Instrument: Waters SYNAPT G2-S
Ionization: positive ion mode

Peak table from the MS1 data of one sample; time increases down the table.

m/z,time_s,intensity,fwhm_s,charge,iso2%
632.109,73,2.5e2,23,-,-
637.463,73,2.1e2,32,2,-
180.977,73,1.9e2,23,-,-
394.438,74,3.1e2,18,-,-
709.131,74,1.7e2,8,-,-
408.361,75,4.1e2,12,-,-
278.953,75,3.5e2,15,-,-
357.067,75,3.4e2,25,-,-
294.928,75,3.2e2,6,-,-
503.496,75,2.2e2,5,-,-
326.963,75,2.0e2,19,-,-
727.221,75,1.6e2,11,-,-
420.968,76,3.1e2,9,-,-
529.518,76,2.7e2,12,-,-
280.094,76,2.6e2,5,-,-
531.530,76,2.3e2,16,-,-
361.055,76,1.6e2,8,-,-
143.030,77,4.7e2,19,-,-
332.994,77,2.5e2,11,-,-
523.598,77,2.0e2,17,-,-
613.382,77,2.0e2,10,-,-
360.328,77,1.9e2,10,-,-
473.452,77,1.8e2,24,-,-
333.025,78,2.4e2,12,-,-
214.952,78,2.2e2,17,-,-
392.905,78,1.9e2,18,-,-
322.984,78,1.8e2,5,-,-
389.398,79,4.0e2,10,-,-
306.305,79,3.7e2,10,-,-
409.180,79,2.8e2,27,-,-
332.305,79,2.7e2,19,-,-
663.449,79,2.5e2,35,-,-
539.158,79,2.3e2,10,-,-
332.886,79,2.0e2,18,-,-
518.942,79,1.8e2,8,-,-
327.379,80,4.2e2,7,-,-
436.941,80,3.5e2,12,-,-
346.344,80,3.5e2,16,-,-
344.982,80,3.4e2,15,-,-
101.950,80,2.6e2,17,-,-
